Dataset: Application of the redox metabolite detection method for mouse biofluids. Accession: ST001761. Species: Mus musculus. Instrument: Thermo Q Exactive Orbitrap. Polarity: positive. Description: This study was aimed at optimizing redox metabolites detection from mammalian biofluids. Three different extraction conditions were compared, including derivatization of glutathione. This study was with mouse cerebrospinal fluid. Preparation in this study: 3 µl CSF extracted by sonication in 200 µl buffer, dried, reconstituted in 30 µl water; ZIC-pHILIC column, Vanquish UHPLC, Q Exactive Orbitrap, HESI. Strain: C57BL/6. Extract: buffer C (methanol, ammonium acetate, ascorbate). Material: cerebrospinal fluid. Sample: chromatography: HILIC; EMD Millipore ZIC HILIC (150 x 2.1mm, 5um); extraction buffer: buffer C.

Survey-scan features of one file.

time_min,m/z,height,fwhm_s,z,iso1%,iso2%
3.91,235.068,5.3e4,32,-,-,-
3.91,243.061,4.3e4,18,-,-,-
3.91,236.059,3.9e4,148,-,-,-
3.91,306.300,3.8e4,84,-,-,-
3.91,612.181,3.2e4,45,-,-,-
3.91,853.800,3.2e4,12,-,-,-
3.91,138.091,3.0e4,9,-,-,-
3.91,296.123,2.8e4,20,-,-,-
3.93,928.832,6.2e4,89,-,-,-
3.93,400.254,4.7e4,320,-,-,-
3.93,257.095,4.6e4,27,-,-,-
3.93,149.060,4.5e4,101,-,-,-
3.93,245.113,4.1e4,20,-,-,-
3.93,256.967,3.3e4,15,-,-,-
3.93,863.786,2.9e4,20,-,-,-
3.93,115.075,2.7e4,29,-,-,-
3.93,317.149,2.7e4,9,-,-,-
3.96,258.073,1.4e5,23,-,-,-
3.96,437.080,9.6e4,24,-,-,-
3.96,890.813,4.0e4,81,-,-,-
3.96,496.420,3.6e4,11,-,-,-
3.96,417.376,3.5e4,26,-,-,-
3.96,422.383,3.5e4,83,-,-,-
3.96,279.180,2.8e4,14,-,-,-
3.98,289.102,8.4e4,23,-,-,-
3.98,479.020,5.8e4,26,-,-,-
3.98,126.055,4.2e4,110,-,-,-
3.98,288.071,3.8e4,17,-,-,-
3.98,286.117,3.4e4,33,-,-,-
3.98,821.740,3.3e4,45,-,-,-
3.98,866.811,3.1e4,51,-,-,-
3.98,158.190,3.1e4,42,-,-,-
3.98,315.118,3.0e4,9,-,-,-
3.98,926.812,2.6e4,38,-,-,-
4.01,271.092,4.7e4,20,-,-,-
4.01,901.802,4.0e4,143,-,-,-
4.01,601.522,4.0e4,173,-,-,-
4.01,354.123,3.8e4,75,-,-,-
4.01,682.596,3.6e4,81,-,-,-
4.01,291.252,3.4e4,48,-,-,-
4.01,846.751,3.1e4,11,-,-,-
4.01,510.311,2.5e4,11,-,-,-
4.03,445.107,5.7e4,23,-,-,-
4.03,333.299,3.8e4,23,-,-,-
4.03,479.191,3.6e4,14,-,-,-
4.03,283.073,3.2e4,17,-,-,-
4.03,196.126,3.0e4,14,-,-,-
4.06,268.092,5.0e4,14,-,-,-
4.06,880.825,3.5e4,143,-,-,-
4.06,332.005,3.3e4,23,-,-,-
4.06,205.137,3.1e4,9,-,-,-
4.06,140.107,2.4e4,21,-,-,-
4.08,416.373,1.1e5,280,-,-,-
4.08,403.305,7.1e4,383,-,-,-
4.08,268.089,6.8e4,21,-,-,-
4.08,340.113,6.5e4,47,-,-,-
4.08,281.185,5.4e4,83,-,-,-
4.08,290.086,5.2e4,62,-,-,-
4.08,252.107,4.5e4,20,-,-,-
4.08,173.119,4.4e4,151,-,-,-
4.08,226.118,4.1e4,21,-,-,-
4.08,229.081,3.9e4,27,-,-,-
4.08,381.069,3.8e4,14,-,-,-
4.08,268.117,3.6e4,17,-,-,-
4.08,792.705,3.5e4,44,-,-,-
4.08,160.181,3.3e4,17,-,-,-
4.08,198.112,3.1e4,12,-,-,-
4.08,276.071,3.0e4,45,-,-,-
4.08,137.071,2.8e4,30,-,-,-
4.11,269.100,1.1e5,21,-,-,-
4.11,173.056,6.6e4,36,-,-,-
4.11,685.202,2.6e4,21,-,-,-
4.13,212.055,6.7e4,15,-,-,-
4.13,684.612,6.6e4,182,1,40,-
4.13,332.999,2.9e4,36,-,-,-
4.13,116.071,2.7e4,12,-,-,-
4.13,657.584,2.5e4,11,-,-,-
4.13,184.108,2.4e4,11,-,-,-
4.16,154.050,3.7e4,57,-,-,-
4.16,372.077,3.1e4,15,-,-,-
4.16,103.956,2.4e4,21,-,-,-
4.18,298.103,9.5e4,38,-,-,-
4.18,268.119,5.0e4,12,-,-,-
4.18,74.060,3.4e4,26,-,-,-
4.18,138.091,2.7e4,6,-,-,-
4.21,242.284,3.1e4,20,-,-,-
4.23,215.102,5.9e4,53,-,-,-
4.23,449.293,5.2e4,146,-,-,-
4.23,834.752,5.0e4,89,-,-,-
4.23,513.033,4.9e4,12,-,-,-
4.23,160.133,4.3e4,26,-,-,-
4.23,285.200,4.2e4,71,-,-,-
4.23,432.237,3.9e4,195,-,-,-
4.23,907.847,3.9e4,145,-,-,-
4.23,358.201,3.8e4,134,-,-,-
4.23,118.068,3.8e4,106,-,-,-
4.23,865.802,3.7e4,11,-,-,-
4.23,768.704,3.6e4,100,-,-,-
4.23,616.477,3.5e4,44,-,-,-
4.23,257.113,3.3e4,12,-,-,-
4.23,448.350,3.1e4,14,-,-,-
4.23,91.054,2.6e4,15,-,-,-
4.23,200.201,2.6e4,30,-,-,-
4.26,287.087,5.9e4,26,-,-,-
4.26,139.018,3.4e4,32,-,-,-
4.26,797.739,3.1e4,17,-,-,-
4.26,278.269,2.8e4,39,-,-,-
4.26,250.092,2.6e4,9,-,-,-
4.26,230.175,2.5e4,8,-,-,-
4.26,220.182,2.5e4,15,-,-,-
4.26,353.155,2.5e4,24,-,-,-
4.28,184.097,3.6e4,24,-,-,-
4.28,933.863,3.5e4,152,-,-,-
4.28,314.147,3.5e4,112,-,-,-
4.28,211.169,3.4e4,53,-,-,-
4.28,279.180,3.1e4,15,-,-,-
4.28,926.812,2.9e4,12,-,-,-
4.28,629.553,2.8e4,23,-,-,-
4.28,346.310,2.7e4,14,-,-,-
4.28,142.086,2.4e4,27,-,-,-
4.31,308.097,1.1e5,53,-,-,-
4.31,159.157,3.7e4,122,-,-,-
4.31,177.055,3.4e4,20,-,-,-
4.31,404.235,3.1e4,14,-,-,-
4.31,337.143,2.3e4,30,-,-,-
4.33,202.107,8.6e4,24,-,-,-
4.33,446.975,4.7e4,18,-,-,-
4.33,125.096,3.9e4,23,-,-,-
4.33,846.751,3.2e4,15,-,-,-
4.33,752.513,3.1e4,38,-,-,-
4.33,319.284,3.1e4,14,-,-,-
4.33,128.071,2.8e4,17,-,-,-
4.36,234.982,1.2e5,21,-,-,-
4.36,656.581,7.0e4,184,-,-,-
4.36,157.049,5.3e4,29,-,-,-
4.36,186.076,4.7e4,71,-,-,-
4.36,237.169,3.7e4,357,-,-,-
4.36,479.001,3.0e4,14,-,-,-
4.36,185.117,2.4e4,32,-,-,-
4.36,122.060,2.1e4,14,-,-,-
4.38,236.124,5.9e4,47,-,-,-
4.38,124.039,3.1e4,124,-,-,-
4.38,369.149,3.0e4,18,-,-,-
4.38,417.376,2.9e4,33,-,-,-
4.38,137.065,2.1e4,12,-,-,-
4.41,127.039,1.4e5,20,-,-,-
4.41,174.076,1.2e5,27,-,-,-
4.41,267.008,9.1e4,21,-,-,-
4.41,160.181,3.2e4,17,-,-,-
4.41,759.220,3.1e4,23,-,-,-
4.41,795.724,3.0e4,24,-,-,-
4.41,405.299,2.8e4,17,-,-,-
4.43,126.066,5.0e4,20,-,-,-
4.43,271.092,4.4e4,24,-,-,-
4.43,422.337,4.4e4,146,-,-,-
4.43,665.465,3.3e4,18,-,-,-
4.43,184.108,3.2e4,11,-,-,-
4.43,186.185,3.1e4,94,-,-,-
4.43,410.186,2.9e4,29,-,-,-
4.43,657.585,2.8e4,21,-,-,-
4.43,112.039,2.5e4,18,-,-,-
4.46,253.081,4.6e4,36,-,-,-
4.46,305.303,3.2e4,124,-,-,-
4.46,144.175,2.9e4,18,-,-,-
4.46,122.096,2.8e4,17,-,-,-
4.48,712.643,4.8e4,124,-,-,-
4.48,298.184,4.1e4,24,-,-,-
4.48,146.045,3.2e4,18,-,-,-
4.48,183.149,2.4e4,8,-,-,-
4.51,312.167,6.1e4,181,-,-,-
4.51,355.284,3.3e4,29,-,-,-
4.51,173.201,3.3e4,12,-,-,-
4.51,99.055,3.0e4,59,-,-,-
4.51,225.196,2.9e4,14,-,-,-
4.51,143.040,2.4e4,26,-,-,-
4.51,376.059,2.3e4,9,-,-,-
4.53,501.135,4.4e4,23,-,-,-
4.53,243.061,3.5e4,26,-,-,-
4.53,205.137,3.4e4,89,-,-,-
4.53,333.299,2.4e4,23,-,-,-
4.53,153.066,2.1e4,20,-,-,-
4.56,199.071,1.1e5,21,-,-,-
4.56,362.144,5.1e4,18,-,-,-
4.56,533.387,4.3e4,318,-,-,-
4.56,213.048,3.8e4,18,-,-,-
4.56,334.338,3.5e4,86,-,-,-
4.56,168.138,3.4e4,9,-,-,-
4.56,241.059,3.1e4,26,-,-,-
4.56,202.035,2.3e4,17,-,-,-
4.56,140.118,2.0e4,14,-,-,-
4.59,408.272,7.2e4,314,-,-,-
4.59,330.079,4.2e4,48,-,-,-
4.59,188.129,2.5e4,17,-,-,-
4.59,220.177,2.4e4,9,-,-,-
4.61,212.164,2.2e4,11,-,-,-
4.64,344.072,3.1e4,15,-,-,-
4.64,346.310,2.8e4,59,-,-,-
4.64,172.141,2.7e4,9,-,-,-
4.64,141.051,2.5e4,14,-,-,-
4.66,173.092,9.7e4,21,-,-,-
